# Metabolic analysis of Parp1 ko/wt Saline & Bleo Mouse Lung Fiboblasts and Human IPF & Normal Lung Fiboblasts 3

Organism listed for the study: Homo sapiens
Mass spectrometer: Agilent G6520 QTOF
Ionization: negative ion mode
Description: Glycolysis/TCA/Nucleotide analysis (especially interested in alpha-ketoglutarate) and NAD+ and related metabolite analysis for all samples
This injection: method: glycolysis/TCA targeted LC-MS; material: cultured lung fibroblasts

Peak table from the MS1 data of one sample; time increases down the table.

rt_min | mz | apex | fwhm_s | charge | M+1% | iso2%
20.57 | 193.046 | 6.0e2 | 5 | - | - | -
20.57 | 313.905 | 5.2e2 | 7 | - | - | -
20.58 | 743.060 | 9.3e2 | 25 | - | - | -
20.58 | 116.966 | 8.1e2 | 52 | - | - | -
20.60 | 857.975 | 1.2e3 | 31 | - | - | -
20.60 | 152.933 | 6.8e2 | 8 | - | - | -
20.60 | 433.293 | 6.4e2 | 7 | - | - | -
20.60 | 260.914 | 5.7e2 | 12 | - | - | -
20.60 | 241.218 | 4.7e2 | 9 | - | - | -
20.62 | 177.040 | 5.5e2 | 11 | - | - | -
20.63 | 438.948 | 6.3e2 | 14 | - | - | -
20.63 | 459.023 | 5.6e2 | 7 | - | - | -
20.63 | 335.903 | 5.6e2 | 4 | - | - | -
20.65 | 444.913 | 1.0e3 | 22 | - | - | -
20.65 | 700.966 | 8.4e2 | 14 | - | - | -
20.65 | 292.890 | 8.0e2 | 31 | - | - | -
20.65 | 424.947 | 6.5e2 | 8 | - | - | -
20.65 | 332.912 | 5.2e2 | 22 | - | - | -
20.67 | 450.947 | 6.4e2 | 18 | - | - | -
20.67 | 259.919 | 5.1e2 | 14 | - | - | -
20.68 | 241.009 | 1.0e3 | 12 | - | - | -
20.68 | 176.981 | 6.3e2 | 10 | - | - | -
20.70 | 536.898 | 8.9e2 | 11 | - | - | -
20.70 | 259.022 | 8.2e2 | 42 | - | - | -
20.70 | 371.975 | 7.4e2 | 18 | - | - | -
20.70 | 121.029 | 7.0e2 | 19 | - | - | -
20.70 | 285.095 | 6.7e2 | 14 | - | - | -
20.70 | 192.957 | 5.6e2 | 17 | - | - | -
20.70 | 376.943 | 5.5e2 | 13 | - | - | -
20.71 | 148.965 | 1.0e3 | 19 | - | - | -
20.71 | 424.953 | 6.8e2 | 10 | - | - | -
20.71 | 978.972 | 6.3e2 | 9 | - | - | -
20.71 | 981.761 | 5.9e2 | 7 | - | - | -
20.71 | 448.001 | 5.0e2 | 14 | - | - | -
20.73 | 293.994 | 5.2e2 | 17 | - | - | -
20.73 | 459.925 | 4.9e2 | 10 | - | - | -
20.75 | 438.943 | 6.8e2 | 8 | - | - | -
20.75 | 365.938 | 5.8e2 | 29 | - | - | -
20.75 | 176.895 | 5.4e2 | 12 | - | - | -
20.76 | 558.061 | 8.2e2 | 23 | - | - | -
20.76 | 227.199 | 5.3e2 | 7 | - | - | -
20.78 | 909.054 | 6.5e2 | 58 | - | - | -
20.78 | 310.904 | 5.0e2 | 10 | - | - | -
20.78 | 254.955 | 4.9e2 | 11 | - | - | -
20.80 | 241.011 | 6.4e2 | 7 | - | - | -
20.80 | 299.001 | 5.5e2 | 9 | - | - | -
20.81 | 755.982 | 1.0e3 | 115 | - | - | -
20.81 | 581.959 | 7.4e2 | 62 | - | - | -
20.83 | 852.092 | 1.1e3 | 7 | - | - | -
20.83 | 978.982 | 7.5e2 | 9 | - | - | -
20.83 | 336.025 | 6.7e2 | 4 | - | - | -
20.85 | 249.032 | 6.2e2 | 8 | - | - | -
20.85 | 489.283 | 4.7e2 | 12 | - | - | -
20.86 | 143.105 | 7.7e2 | 61 | - | - | -
20.86 | 407.546 | 7.6e2 | 10 | - | - | -
20.88 | 814.095 | 8.2e2 | 9 | - | - | -
20.88 | 524.513 | 5.8e2 | 10 | - | - | -
20.88 | 176.984 | 5.3e2 | 7 | - | - | -
20.90 | 896.016 | 1.2e3 | 164 | - | - | -
20.90 | 234.914 | 9.3e2 | 11 | - | - | -
20.90 | 158.924 | 8.9e2 | 19 | - | - | -
20.90 | 285.100 | 8.3e2 | 48 | - | - | -
20.90 | 116.970 | 8.0e2 | 7 | - | - | -
20.91 | 652.044 | 1.1e3 | 17 | - | - | -
20.91 | 396.049 | 5.0e2 | 7 | - | - | -
20.93 | 461.053 | 1.2e3 | 13 | - | - | -
20.93 | 846.068 | 1.1e3 | 22 | - | - | -
20.93 | 346.055 | 1.0e3 | 20 | - | - | -
20.93 | 890.058 | 7.1e2 | 22 | 1 | 45 | -
20.93 | 152.936 | 5.5e2 | 11 | - | - | -
20.95 | 408.017 | 1.1e3 | 21 | - | - | -
20.95 | 315.024 | 9.0e2 | 7 | - | - | -
20.95 | 453.529 | 7.8e2 | 9 | - | - | -
20.95 | 491.032 | 5.6e2 | 7 | - | - | -
20.95 | 816.094 | 5.5e2 | 23 | - | - | -
20.95 | 665.040 | 4.9e2 | 14 | - | - | -
20.96 | 176.045 | 9.1e2 | 87 | - | - | -
20.96 | 1008.000 | 8.0e2 | 51 | - | - | -
20.96 | 115.077 | 8.0e2 | 16 | - | - | -
20.96 | 502.512 | 7.9e2 | 13 | - | - | -
20.96 | 782.016 | 6.3e2 | 13 | - | - | -
20.96 | 890.070 | 5.6e2 | 12 | 1 | 57 | -
20.98 | 405.555 | 1.1e3 | 21 | - | - | -
20.98 | 494.532 | 4.9e2 | 16 | - | - | -
21.00 | 519.991 | 1.1e3 | 23 | - | - | -
21.00 | 346.052 | 1.0e3 | 9 | - | - | -
21.00 | 814.079 | 9.5e2 | 9 | 1 | 44 | -
21.00 | 210.998 | 9.2e2 | 14 | - | - | -
21.00 | 473.527 | 9.2e2 | 13 | - | - | -
21.00 | 853.084 | 6.4e2 | 24 | - | - | -
21.00 | 453.533 | 5.2e2 | 6 | - | - | -
21.00 | 819.606 | 4.8e2 | 11 | - | - | -
21.01 | 336.900 | 1.2e3 | 7 | - | - | -
21.01 | 512.015 | 1.1e3 | 14 | - | - | -
21.01 | 820.078 | 6.7e2 | 22 | 1 | 39 | -
21.01 | 399.530 | 5.9e2 | 6 | - | - | -
21.01 | 381.545 | 5.8e2 | 12 | - | - | -
21.01 | 912.053 | 5.0e2 | 10 | - | - | -
21.03 | 315.020 | 9.7e2 | 6 | - | - | -
21.03 | 383.052 | 9.3e2 | 11 | - | - | -
